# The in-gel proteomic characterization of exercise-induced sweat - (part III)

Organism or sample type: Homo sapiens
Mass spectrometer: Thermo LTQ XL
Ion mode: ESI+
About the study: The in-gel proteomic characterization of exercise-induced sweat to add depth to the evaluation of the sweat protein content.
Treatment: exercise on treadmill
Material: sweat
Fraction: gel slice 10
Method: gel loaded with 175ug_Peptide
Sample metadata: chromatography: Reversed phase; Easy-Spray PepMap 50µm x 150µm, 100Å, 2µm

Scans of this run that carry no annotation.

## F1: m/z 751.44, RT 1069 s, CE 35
605.39 2
623.41 100
636.62 2
637.32 4
733.39 16

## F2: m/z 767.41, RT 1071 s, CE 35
411.30 18
423.40 6
451.20 9
468.29 23
536.29 24
568.26 6
581.41 7
586.36 5
604.37 5
621.40 6
630.64 4
639.43 17
652.63 15
653.38 36
707.27 12
731.07 19
731.85 6
732.53 6
744.54 4
747.04 6
748.89 46
749.56 100

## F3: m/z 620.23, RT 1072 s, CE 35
389.15 2
415.17 19
432.17 3
433.16 34
505.82 5
525.87 6
526.89 2
559.34 7
574.15 3
583.16 3
584.07 6
602.14 100
603.01 4

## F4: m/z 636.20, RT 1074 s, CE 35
431.06 8
448.31 8
449.18 16
479.23 5
508.29 4
515.43 12
521.81 8
537.32 3
539.43 4
541.82 9
542.86 4
574.18 9
575.24 12
590.07 4
591.24 18
592.29 8
599.39 8
600.23 8
604.15 4
613.89 5
617.38 43
618.28 100

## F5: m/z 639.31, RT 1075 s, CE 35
453.29 11
510.10 10
511.16 12
524.95 23
544.78 24
545.88 9
575.31 52
576.35 16
578.36 40
579.27 15
586.33 9
595.20 14
597.13 12
601.82 10
602.62 9
603.40 30
604.44 72
619.01 14
620.23 28
620.84 66
621.54 100
629.49 12

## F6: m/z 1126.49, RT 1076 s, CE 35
686.35 5
750.44 7
897.98 4
989.72 3
990.69 4
1011.30 6
1012.09 8
1029.90 3
1045.54 11
1062.54 100
1079.00 5
1080.87 5
1084.30 5
1090.19 5
1097.34 7
1098.98 7
1102.99 4
1104.52 4
1105.22 4
1106.88 3
1108.14 39
1109.28 34

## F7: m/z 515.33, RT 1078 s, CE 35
158.01 8
175.14 46
208.08 5
214.21 7
225.09 12
242.05 41
257.20 68
271.17 9
274.09 17
324.13 5
325.14 6
341.17 21
367.40 10
368.27 10
382.24 6
385.24 10
463.37 6
473.37 5
480.30 44
481.33 62
497.31 37
498.38 100

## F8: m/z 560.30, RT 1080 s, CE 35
219.13 5
275.21 17
303.20 3
312.25 3
318.17 3
368.19 5
369.12 3
386.17 6
390.29 6
414.21 6
428.35 3
440.26 16
441.32 4
479.28 5
499.31 100
500.33 28
517.26 12
518.29 3
524.41 4
525.45 7
541.31 6
542.25 22

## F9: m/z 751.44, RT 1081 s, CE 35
605.30 4
623.41 100
636.96 5
715.12 2
732.72 6
733.51 14

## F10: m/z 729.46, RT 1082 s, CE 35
299.20 7
356.27 5
413.23 6
431.26 16
498.45 6
508.38 5
526.29 34
530.36 20
565.51 9
583.34 22
601.50 96
614.81 12
615.59 6
633.08 4
634.91 4
657.27 6
669.22 6
693.23 19
709.33 5
710.37 4
711.36 100
712.46 5

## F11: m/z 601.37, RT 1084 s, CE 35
299.14 9
317.30 7
356.17 7
370.28 20
374.17 6
398.23 13
410.35 9
427.21 14
431.32 47
437.34 12
455.11 7
464.89 6
486.96 13
506.78 13
541.15 17
543.95 6
564.99 10
566.25 19
579.70 11
581.42 10
583.31 100
591.85 16

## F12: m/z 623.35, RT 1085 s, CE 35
435.32 3
460.31 2
495.27 100
510.33 4
520.39 4
528.92 3
558.41 3
559.36 3
563.06 4
566.34 2
586.44 2
588.45 4
604.53 11
605.49 12

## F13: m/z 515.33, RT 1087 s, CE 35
158.04 9
175.04 44
214.26 5
225.02 13
242.03 43
257.08 65
271.24 11
274.23 18
323.22 5
324.22 6
325.24 5
341.16 20
367.24 9
368.27 10
382.28 6
385.36 10
402.22 7
463.30 6
480.31 45
481.34 54
497.28 34
498.34 100

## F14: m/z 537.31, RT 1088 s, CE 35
381.23 21
476.61 5
477.33 45
518.77 17
519.39 100
520.34 5

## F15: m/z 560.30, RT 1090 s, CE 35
219.15 4
275.22 12
286.10 3
301.11 4
303.08 3
312.08 3
368.22 5
386.31 5
390.30 5
414.17 5
428.28 3
440.29 13
441.30 3
479.29 5
499.33 100
500.33 26
517.27 8
524.37 6
525.38 5
539.43 3
541.46 11
542.52 23

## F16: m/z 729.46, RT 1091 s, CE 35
281.17 5
299.03 8
374.25 6
413.29 13
431.35 19
498.42 9
508.44 7
526.38 47
530.45 26
565.46 9
583.38 23
601.49 100
615.05 13
635.90 6
657.21 10
669.21 8
693.22 21
706.66 6
709.72 6
710.95 49
711.59 90
712.44 12

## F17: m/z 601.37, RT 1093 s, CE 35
204.13 11
271.16 9
299.16 18
317.23 11
353.30 10
356.16 11
370.16 29
398.25 17
427.14 16
431.22 68
437.30 14
455.28 14
486.92 12
541.23 16
565.45 20
566.42 23
569.95 9
579.65 9
581.53 12
582.62 34
583.57 100
592.21 9

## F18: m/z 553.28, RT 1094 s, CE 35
397.29 3
422.21 23
424.26 2
425.08 2
438.26 9
439.15 3
458.91 5
459.99 3
482.33 2
493.28 100
509.57 2
511.36 3
516.93 2
518.26 16
534.18 3
535.06 29
536.18 31
543.94 3
544.76 3

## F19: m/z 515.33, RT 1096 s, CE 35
158.13 10
175.09 50
214.15 7
225.11 14
242.08 46
257.17 70
271.20 11
274.20 18
324.26 5
325.21 5
341.16 24
367.21 11
368.21 11
382.34 7
385.35 11
402.31 7
463.32 7
480.36 48
481.35 69
496.82 12
497.57 41
498.37 100

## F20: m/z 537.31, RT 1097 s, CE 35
381.23 19
477.26 46
519.28 100
520.29 6

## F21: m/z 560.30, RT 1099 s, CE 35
219.09 4
275.23 14
301.04 4
303.19 3
312.06 4
368.21 3
386.15 5
390.23 5
414.08 5
428.26 3
440.26 14
441.27 3
479.25 5
499.29 100
500.25 31
517.31 11
518.44 3
524.51 3
525.35 6
539.18 4
541.37 6
542.34 26

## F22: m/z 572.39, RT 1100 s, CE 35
175.04 31
286.18 8
415.29 5
436.86 6
457.84 8
459.02 13
477.65 9
478.89 11
494.41 8
512.36 15
519.29 12
520.32 10
527.68 6
535.79 6
536.60 6
537.51 9
538.51 11
545.31 6
553.37 6
554.16 64
555.31 100
562.82 9

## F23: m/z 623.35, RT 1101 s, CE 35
460.28 2
495.31 100
508.92 2
510.20 2
520.40 2
558.45 3
559.44 2
588.32 5
604.32 6
605.30 13

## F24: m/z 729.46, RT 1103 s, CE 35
299.24 6
413.25 7
427.35 5
431.43 17
508.48 5
526.42 41
530.42 22
565.42 9
583.48 21
592.78 5
601.36 74
615.19 16
634.86 5
635.92 6
657.33 8
669.30 6
692.74 8
693.37 15
697.71 4
698.70 4
711.41 100
712.62 8

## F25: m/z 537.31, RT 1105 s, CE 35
282.12 2
381.25 23
476.78 8
477.42 43
478.42 2
518.64 11
519.35 100
520.39 4

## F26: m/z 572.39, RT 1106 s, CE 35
175.14 36
286.27 6
416.34 8
457.93 12
459.11 16
477.75 9
478.87 11
494.32 6
510.49 5
511.72 6
512.34 21
519.35 14
520.40 11
526.27 6
536.08 7
537.19 14
538.36 13
552.82 5
554.25 100
555.47 98
562.72 9
563.67 8

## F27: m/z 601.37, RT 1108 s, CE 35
204.14 15
299.09 34
317.36 14
353.11 15
370.24 35
374.19 17
398.15 34
410.32 12
427.33 23
431.29 77
437.28 23
455.42 15
486.98 14
506.78 15
541.33 24
565.12 26
566.38 31
569.61 11
579.87 11
581.39 16
582.61 38
583.50 100

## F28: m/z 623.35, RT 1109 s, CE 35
460.26 3
495.24 100
558.52 2
588.46 3
604.18 2
605.14 12

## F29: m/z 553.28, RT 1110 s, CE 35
422.23 32
424.28 4
438.31 15
454.15 2
458.84 3
459.74 2
482.26 2
492.64 7
493.27 100
509.31 3
511.27 4
517.01 2
518.32 18
523.39 2
535.16 36
536.32 37
543.99 6

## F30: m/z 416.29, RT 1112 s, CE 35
128.99 30
129.98 10
147.10 52
225.16 16
228.16 16
246.17 49
303.23 37
321.82 13
322.94 7
326.93 20
327.97 35
329.10 8
345.84 6
371.82 9
373.12 10
379.76 7
380.89 10
398.02 100
398.92 29
399.98 11
406.72 12
407.34 16

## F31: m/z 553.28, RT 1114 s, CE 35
397.22 3
421.69 2
422.30 25
424.17 2
438.37 12
458.96 2
482.31 4
489.57 2
493.24 100
509.40 4
511.35 5
516.63 2
517.49 3
518.29 12
523.38 2
534.28 5
535.04 23
536.15 35
552.88 2

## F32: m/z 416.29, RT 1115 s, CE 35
129.06 26
130.12 15
147.05 43
225.00 14
228.18 19
246.22 45
270.21 7
303.26 37
321.89 20
322.89 12
327.04 16
328.05 33
329.21 8
371.20 6
372.11 12
373.19 10
380.18 15
398.06 100
399.08 30
406.52 12
407.21 8
407.93 7

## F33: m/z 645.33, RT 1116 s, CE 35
346.28 30
361.32 20
392.29 51
418.33 22
449.40 35
459.28 17
475.22 10
477.19 19
516.23 7
531.01 24
550.89 11
559.43 12
574.10 8
584.52 8
600.29 7
607.20 13
608.84 9
610.26 100
625.31 63
626.76 39
627.53 64
636.05 10

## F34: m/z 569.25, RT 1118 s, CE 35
328.18 3
454.76 7
508.35 15
509.20 100
525.16 2
550.18 4
551.03 28
551.93 7

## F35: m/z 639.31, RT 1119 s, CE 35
340.20 8
377.28 5
408.21 7
436.15 6
451.22 4
453.31 12
493.22 8
511.32 9
524.87 4
544.73 4
575.31 24
576.31 9
578.35 14
579.22 4
586.29 13
595.43 5
602.30 6
603.49 16
604.41 58
620.26 16
621.31 100
629.41 9

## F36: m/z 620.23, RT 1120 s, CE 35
389.05 6
415.08 24
433.10 42
505.73 7
525.74 14
526.86 6
528.39 4
556.58 4
558.89 6
559.54 6
574.06 6
576.02 4
581.28 5
583.16 10
584.11 8
597.77 7
600.73 6
601.76 56
602.37 100
603.27 4
605.18 3
610.26 5

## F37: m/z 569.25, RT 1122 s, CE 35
327.92 2
454.76 6
508.37 14
509.36 100
533.08 3
550.59 14
551.44 24
559.76 4

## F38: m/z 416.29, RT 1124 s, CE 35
129.00 40
130.10 25
147.17 54
171.13 9
225.19 20
228.17 14
246.26 52
303.20 46
321.92 14
322.93 12
327.00 16
328.03 45
329.08 11
369.94 8
380.06 10
381.11 9
397.14 11
398.01 100
398.89 46
400.05 9
406.58 9
407.39 12

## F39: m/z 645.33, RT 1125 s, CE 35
346.22 39
361.30 16
392.36 62
418.28 25
442.30 8
449.36 28
459.22 16
475.26 13
477.32 23
530.98 21
550.67 8
559.47 23
601.09 9
607.28 15
609.46 23
610.40 99
624.79 16
625.41 78
626.38 16
627.25 100
628.13 15
636.06 9

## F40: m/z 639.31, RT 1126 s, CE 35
340.18 9
408.28 6
451.07 4
453.36 11
493.21 9
511.34 9
524.78 7
544.79 4
558.35 3
568.32 5
575.25 19
576.30 9
578.29 11
579.15 5
586.13 11
595.44 3
603.32 15
604.34 71
619.95 9
621.29 100
622.36 4
629.87 9

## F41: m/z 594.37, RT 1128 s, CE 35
310.16 5
420.37 4
438.28 27
479.84 6
480.89 3
500.02 4
500.90 4
533.63 6
534.40 31
535.37 3
540.54 3
549.81 3
557.85 6
558.86 3
561.96 4
562.78 5
571.92 9
572.84 7
575.43 5
576.46 100
584.87 10
586.05 4

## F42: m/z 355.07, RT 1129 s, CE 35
260.90 2
267.00 100
283.17 3
284.91 14
311.14 3
326.93 2
335.11 2
336.86 36
337.98 5
339.10 4
354.88 4

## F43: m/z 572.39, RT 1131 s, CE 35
175.21 28
286.31 9
457.72 14
459.00 28
478.16 12
478.98 7
494.47 8
511.33 11
512.29 26
519.51 18
520.51 12
527.81 6
530.95 7
536.03 13
537.14 18
538.31 14
552.92 9
554.02 100
554.80 50
555.50 87
562.85 9
563.52 14

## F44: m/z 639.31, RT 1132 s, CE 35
340.22 14
377.20 6
408.26 7
453.33 14
493.18 10
511.31 13
524.87 9
540.26 7
544.53 6
568.21 6
575.28 27
576.30 10
578.18 13
579.35 9
586.43 13
595.34 6
602.34 8
603.53 24
604.42 87
611.27 6
620.49 24
621.40 100

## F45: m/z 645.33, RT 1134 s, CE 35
346.16 32
361.38 12
392.33 60
418.28 26
449.29 26
459.39 17
475.41 12
477.44 26
530.96 20
550.97 11
551.95 7
559.31 12
574.43 7
599.36 9
607.32 13
608.80 7
609.65 16
610.39 100
625.30 71
626.72 37
627.50 67
635.67 9

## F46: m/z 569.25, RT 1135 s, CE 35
327.97 3
454.79 7
474.80 2
508.42 14
509.28 100
525.41 2
532.66 2
550.22 6
551.09 27
551.95 8
560.01 3

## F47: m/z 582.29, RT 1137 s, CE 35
297.32 7
308.35 2
383.27 4
436.22 2
454.24 100
467.99 4
487.69 2
488.83 4
521.22 38
522.22 13
524.56 3
539.15 4
540.46 2
546.14 9
551.91 2
561.30 2
562.25 2
563.54 25
564.46 31
565.43 4
572.71 3
573.39 3

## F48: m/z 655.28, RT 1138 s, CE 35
480.23 5
485.19 5
540.54 12
559.37 17
560.81 8
561.76 5
594.39 6
595.29 7
602.38 9
609.49 5
610.24 10
611.36 5
619.23 16
620.38 45
622.46 5
623.42 5
624.30 7
633.19 5
636.33 23
637.20 100
638.12 10
645.59 10

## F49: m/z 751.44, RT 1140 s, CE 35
605.50 3
623.37 100
636.82 5
715.20 3
732.66 9
733.54 16
734.52 3

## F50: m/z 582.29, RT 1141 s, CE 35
297.19 4
308.18 3
383.24 4
436.27 3
454.28 100
467.84 4
487.79 3
521.25 32
522.30 19
539.06 5
540.33 2
546.09 8
551.86 3
561.20 7
562.17 3
563.22 10
564.02 26
564.83 20
567.63 2
572.77 5
573.58 3
582.19 2

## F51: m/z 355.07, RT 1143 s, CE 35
260.92 3
267.02 100
283.10 2
284.89 11
311.05 2
335.15 3
336.39 8
337.02 23
338.01 6
339.14 4
345.58 2
354.85 3

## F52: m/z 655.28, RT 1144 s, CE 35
355.00 5
467.35 6
480.38 6
485.13 5
527.32 4
540.54 9
558.58 5
559.46 13
560.73 10
594.47 4
595.35 8
602.35 8
610.26 20
618.92 11
619.75 12
620.43 34
623.61 6
632.20 4
632.96 6
636.32 28
637.30 100
645.40 8

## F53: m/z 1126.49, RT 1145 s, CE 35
669.36 4
686.27 3
733.41 3
750.58 8
763.32 3
897.72 2
898.33 2
1011.98 2
1044.42 7
1045.47 20
1062.48 100
1069.03 3
1081.84 2
1083.32 4
1084.49 2
1090.00 3
1091.73 4
1102.48 4
1103.73 3
1107.81 11
1108.78 26
1109.60 35

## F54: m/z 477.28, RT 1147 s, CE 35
236.10 41
247.23 30
335.27 15
347.29 19
362.24 7
362.93 12
364.23 18
374.26 7
380.35 6
382.92 19
383.88 7
394.14 16
406.26 31
432.14 6
441.02 10
442.27 48
443.32 15
449.18 11
457.00 7
459.00 100
460.26 28
468.14 7

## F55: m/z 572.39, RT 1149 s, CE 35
175.17 20
286.12 8
416.33 7
457.99 9
459.01 17
477.84 9
478.93 19
494.42 10
511.22 8
512.21 27
514.46 9
519.24 12
520.28 6
536.00 15
537.02 11
538.30 13
549.98 7
553.32 16
554.11 93
555.16 100
562.50 11
563.40 20

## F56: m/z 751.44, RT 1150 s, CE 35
605.51 4
623.41 100
636.80 5
637.50 2
715.22 3
732.12 2
732.86 8
733.54 16
734.40 4

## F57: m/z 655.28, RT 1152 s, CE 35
480.32 9
485.29 7
524.26 6
540.62 14
559.27 22
560.77 10
561.65 8
591.95 7
594.26 9
595.21 10
602.26 13
609.47 6
610.34 13
611.29 10
619.14 26
620.27 58
632.43 14
636.56 55
637.38 100
638.28 6
645.22 10
646.34 11

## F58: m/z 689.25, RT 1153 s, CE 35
515.29 4
552.78 2
553.51 3
569.33 4
575.35 100
591.10 3
594.79 3
595.91 2
629.15 37
643.65 4
651.39 4
652.46 3
653.32 7
654.48 2
666.95 4
669.11 4
670.89 37
671.84 5
672.49 4
679.73 3

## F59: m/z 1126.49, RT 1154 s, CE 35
668.90 3
686.47 5
732.68 2
750.59 6
834.27 2
898.36 2
926.85 2
962.72 4
980.27 3
1011.62 3
1044.51 7
1045.50 16
1061.93 10
1062.59 100
1068.74 2
1090.46 5
1091.28 3
1096.44 5
1099.31 2
1100.40 3
1108.35 27
1109.44 29

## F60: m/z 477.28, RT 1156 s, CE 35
236.10 53
247.10 42
335.27 23
347.13 18
348.19 7
362.89 23
364.17 25
380.52 9
382.83 14
384.05 9
394.01 28
405.68 9
406.31 36
433.13 12
440.83 13
442.20 60
443.44 15
449.29 14
458.42 15
459.08 100
460.16 51
468.14 19

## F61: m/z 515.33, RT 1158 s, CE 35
158.08 7
175.07 45
214.25 6
225.00 16
242.08 38
257.14 60
271.22 12
274.23 16
324.21 5
325.23 4
341.13 19
367.21 10
368.29 10
382.34 5
385.22 10
402.37 5
463.33 6
473.35 6
480.28 43
481.29 60
497.35 30
498.39 100

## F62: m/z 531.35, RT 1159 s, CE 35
200.25 8
201.22 5
218.19 21
272.08 22
296.07 26
314.07 11
322.13 5
331.27 20
339.32 6
356.44 5
357.33 17
367.07 12
385.30 22
400.16 5
417.09 8
418.34 15
436.82 5
495.38 13
496.46 6
512.57 11
513.35 100
514.30 5

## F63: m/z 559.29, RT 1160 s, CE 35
219.15 3
428.37 2
440.23 14
464.70 2
479.35 7
481.33 2
499.30 100
500.31 2
517.23 8
521.19 3
539.38 3
540.29 3
541.17 16
542.21 6
